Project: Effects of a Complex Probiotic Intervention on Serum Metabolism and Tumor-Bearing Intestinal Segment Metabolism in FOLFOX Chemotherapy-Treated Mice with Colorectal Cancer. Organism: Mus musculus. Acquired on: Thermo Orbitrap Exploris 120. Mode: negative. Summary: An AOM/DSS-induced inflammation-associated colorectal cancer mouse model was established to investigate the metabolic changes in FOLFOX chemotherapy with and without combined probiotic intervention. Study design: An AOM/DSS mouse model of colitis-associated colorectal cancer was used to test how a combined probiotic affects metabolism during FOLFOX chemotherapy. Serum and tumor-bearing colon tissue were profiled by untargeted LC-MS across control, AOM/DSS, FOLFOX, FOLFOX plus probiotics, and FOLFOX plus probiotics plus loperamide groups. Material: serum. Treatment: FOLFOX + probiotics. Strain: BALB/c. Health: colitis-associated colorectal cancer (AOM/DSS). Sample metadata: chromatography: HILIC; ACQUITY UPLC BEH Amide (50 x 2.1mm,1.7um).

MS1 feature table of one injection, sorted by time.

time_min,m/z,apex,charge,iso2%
3.05,924.691,8.1e4,-,-
3.05,856.727,7.6e4,-,-
3.05,1022.667,6.8e4,-,-
3.05,412.906,6.3e4,-,-
3.05,922.697,6.3e4,-,-
3.05,561.929,6.1e4,-,-
3.05,132.946,6.0e4,-,-
3.05,495.303,5.5e4,-,-
3.05,116.978,5.4e4,-,-
3.05,171.006,5.3e4,-,-
3.05,122.024,5.0e4,-,-
3.05,208.072,3.9e4,-,-
3.05,768.812,3.6e4,-,-
3.05,566.898,3.6e4,-,-
3.06,226.082,5.8e5,1,-
3.06,221.030,5.6e5,-,-
3.06,119.016,5.5e5,-,-
3.06,260.077,4.5e5,-,-
3.06,381.083,3.2e5,-,-
3.06,684.884,2.7e5,2,-
3.06,215.007,2.5e5,-,-
3.06,179.037,2.3e5,-,-
3.06,217.011,2.2e5,-,-
3.06,294.118,1.4e5,-,-
3.06,173.056,1.3e5,-,-
3.06,352.212,1.2e5,-,-
3.06,235.083,8.4e4,-,-
3.06,197.092,7.0e4,-,-
3.06,242.102,6.7e4,-,-
3.06,741.850,6.7e4,-,-
3.06,149.944,6.6e4,-,-
3.06,689.783,6.3e4,-,-
3.06,137.024,6.3e4,-,-
3.06,207.050,6.1e4,-,-
3.06,223.027,6.0e4,-,-
3.06,826.715,5.9e4,-,-
3.06,196.994,5.1e4,-,-
3.06,111.031,4.5e4,-,-
3.06,170.045,4.3e4,-,-
3.06,672.793,4.0e4,-,-
3.06,113.035,3.8e4,-,-
3.07,283.067,1.4e6,1,-
3.07,381.044,2.7e5,-,-
3.08,119.034,9.1e5,-,-
3.08,363.073,8.2e5,1,-
3.08,419.062,3.7e5,1,-
3.08,219.986,2.1e5,-,-
3.08,362.076,2.0e5,-,-
3.08,546.822,1.0e5,-,-
3.08,252.892,9.2e4,-,-
3.08,418.066,9.1e4,-,-
3.08,726.744,7.1e4,-,-
3.08,173.009,5.7e4,-,-
3.08,352.866,5.6e4,-,-
3.08,139.026,4.2e4,-,-
3.09,116.035,3.1e5,1,-
3.09,350.868,1.8e5,-,-
3.09,448.845,1.4e5,-,-
3.09,378.240,8.4e4,-,-
3.09,628.767,8.3e4,-,-
3.09,133.014,7.0e4,-,-
3.09,117.954,6.6e4,-,-
3.09,450.843,5.6e4,-,-
3.09,380.256,5.5e4,-,-
3.09,590.809,3.3e4,-,-
3.09,155.021,3.1e4,-,-
3.09,139.051,3.0e4,-,-
3.09,197.118,2.9e4,-,-
3.09,394.858,2.5e4,-,-
3.11,187.072,1.1e6,-,-
3.11,236.860,1.5e5,-,-
3.11,334.837,1.2e5,-,-
3.11,123.902,1.0e5,-,-
3.11,296.099,9.4e4,-,-
3.11,432.814,7.9e4,-,-
3.11,530.791,6.7e4,-,-
3.11,132.867,4.7e4,-,-
3.11,162.982,3.9e4,-,-
3.11,134.865,3.3e4,-,-
3.11,336.835,3.3e4,-,-
3.11,434.812,2.7e4,-,-
3.11,161.944,2.6e4,-,-
3.11,153.991,2.3e4,-,-
3.11,177.030,2.2e4,-,-
3.11,254.890,2.2e4,-,-
3.12,116.035,7.4e5,1,-
3.12,216.986,1.0e5,-,-
3.12,591.807,4.8e4,1,45
3.12,103.003,3.6e4,-,-
3.12,238.858,3.1e4,-,-
3.12,178.035,2.7e4,-,-
3.12,353.843,2.7e4,-,-
3.12,255.214,2.5e4,-,-
3.13,162.939,6.5e5,-,-
3.13,164.937,5.1e4,-,-
3.13,493.830,4.1e4,-,-
3.13,395.853,3.7e4,-,-
3.13,432.871,3.4e4,-,-
3.13,530.848,2.8e4,-,-
3.13,451.820,2.6e4,-,-
